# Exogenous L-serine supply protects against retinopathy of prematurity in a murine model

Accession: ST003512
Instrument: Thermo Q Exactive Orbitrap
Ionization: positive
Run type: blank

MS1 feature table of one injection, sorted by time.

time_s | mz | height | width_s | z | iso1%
1283 | 324.920 | 1.1e4 | 58 | - | -
1283 | 161.024 | 9.1e3 | 29 | - | -
1283 | 251.176 | 6.8e3 | 32 | - | -
1285 | 162.929 | 3.8e4 | 62 | - | -
1285 | 136.950 | 2.4e4 | 58 | - | -
1285 | 203.052 | 1.4e4 | 65 | - | -
1285 | 380.874 | 1.2e4 | 33 | - | -
1285 | 420.318 | 7.9e3 | 114 | - | -
1285 | 129.957 | 7.5e3 | 48 | - | -
1285 | 302.880 | 6.5e3 | 35 | - | -
1285 | 314.902 | 6.3e3 | 18 | - | -
1286 | 230.053 | 3.1e4 | 66 | - | -
1286 | 262.899 | 8.1e3 | 39 | - | -
1286 | 212.164 | 6.0e3 | 12 | - | -
1287 | 202.921 | 5.4e4 | 58 | - | -
1287 | 180.159 | 6.4e3 | 32 | - | -
1289 | 268.892 | 2.5e4 | 46 | - | -
1289 | 208.938 | 1.1e4 | 41 | - | -
1289 | 144.063 | 8.2e3 | 54 | - | -
1289 | 122.008 | 7.7e3 | 75 | - | -
1289 | 97.040 | 6.1e3 | 39 | - | -
1289 | 124.112 | 6.0e3 | 97 | - | -
1290 | 274.909 | 5.1e4 | 41 | - | -
1290 | 168.946 | 4.7e4 | 44 | - | -
1290 | 105.954 | 3.6e4 | 6 | - | -
1290 | 340.881 | 2.6e4 | 37 | - | -
1290 | 264.954 | 2.3e4 | 54 | - | -
1290 | 202.933 | 1.5e4 | 43 | - | -
1290 | 314.885 | 1.0e4 | 58 | - | -
1290 | 161.128 | 9.5e3 | 29 | - | -
1290 | 69.034 | 7.4e3 | 59 | - | -
1290 | 318.899 | 7.2e3 | 30 | - | -
1290 | 304.946 | 6.9e3 | 11 | - | -
1290 | 244.190 | 6.8e3 | 33 | - | -
1292 | 274.893 | 1.6e4 | 94 | - | -
1292 | 280.910 | 7.8e3 | 44 | - | -
1292 | 84.766 | 7.0e3 | 84 | - | -
1292 | 446.845 | 7.0e3 | 19 | - | -
1292 | 142.086 | 6.8e3 | 51 | - | -
1292 | 144.102 | 6.7e3 | 36 | - | -
1292 | 252.996 | 6.7e3 | 99 | - | -
1292 | 267.108 | 6.7e3 | 65 | - | -
1292 | 125.090 | 6.4e3 | 39 | - | -
1292 | 225.195 | 6.4e3 | 286 | - | -
1292 | 304.935 | 6.2e3 | 10 | - | -
1293 | 374.857 | 6.3e3 | 33 | - | -
1294 | 240.917 | 2.7e4 | 52 | - | -
1294 | 186.911 | 1.6e4 | 47 | - | -
1294 | 171.099 | 7.2e3 | 364 | - | -
1296 | 191.138 | 5.0e4 | 17 | - | -
1296 | 195.087 | 7.3e3 | 57 | - | -
1299 | 290.883 | 3.9e4 | 24 | - | -
1299 | 356.855 | 2.2e4 | 10 | - | -
1299 | 334.873 | 7.6e3 | 6 | - | -
1299 | 390.830 | 7.5e3 | 11 | - | -
1299 | 382.315 | 7.1e3 | 57 | - | -
1299 | 144.138 | 7.0e3 | 29 | - | -
1300 | 105.954 | 3.9e4 | 27 | - | -
1300 | 256.892 | 1.1e4 | 17 | - | -
1300 | 218.907 | 9.4e3 | 15 | - | -
1300 | 396.848 | 9.0e3 | 17 | - | -
1300 | 324.859 | 8.1e3 | 40 | - | -
1301 | 323.000 | 1.9e4 | 50 | - | -
1301 | 180.903 | 1.5e4 | 14 | - | -
1301 | 294.876 | 1.2e4 | 13 | - | -
1301 | 316.858 | 1.1e4 | 12 | - | -
1301 | 280.928 | 8.4e3 | 12 | - | -
1301 | 293.062 | 6.9e3 | 39 | - | -
1301 | 139.050 | 6.2e3 | 79 | - | -
1303 | 218.895 | 3.3e4 | 14 | 1 | 21
1303 | 258.946 | 9.5e3 | 14 | - | -
1303 | 246.027 | 6.6e3 | 32 | - | -
1304 | 206.024 | 1.2e4 | 71 | - | -
1304 | 234.910 | 1.0e4 | 14 | - | -
1304 | 340.833 | 8.8e3 | 15 | - | -
1304 | 247.021 | 8.7e3 | 19 | - | -
1305 | 194.876 | 1.5e4 | 10 | - | -
1305 | 300.840 | 1.4e4 | 11 | - | -
1305 | 316.814 | 1.2e4 | 10 | - | -
1305 | 218.859 | 9.3e3 | 7 | - | -
1305 | 422.778 | 7.4e3 | 10 | - | -
1305 | 234.881 | 7.1e3 | 11 | - | -
1305 | 234.833 | 7.0e3 | 6 | - | -
1305 | 250.883 | 6.0e3 | 7 | - | -
1307 | 234.869 | 2.8e4 | 10 | - | -
1307 | 250.843 | 1.2e4 | 7 | - | -
1307 | 196.877 | 1.0e4 | 12 | - | -
1307 | 146.948 | 9.0e3 | 14 | - | -
1307 | 85.040 | 7.5e3 | 35 | - | -
1307 | 153.091 | 7.4e3 | 42 | - | -
1307 | 274.825 | 7.0e3 | 8 | - | -
1307 | 360.813 | 6.8e3 | 7 | - | -
1308 | 420.751 | 3.3e4 | 10 | - | -
1308 | 354.779 | 2.9e4 | 8 | - | -
1308 | 300.811 | 2.7e4 | 10 | - | -
1308 | 314.786 | 2.1e4 | 7 | - | -
1308 | 356.777 | 1.3e4 | 7 | - | -
1308 | 436.724 | 9.5e3 | 7 | - | -
1308 | 180.871 | 9.3e3 | 13 | - | -
1308 | 398.769 | 8.7e3 | 7 | - | -
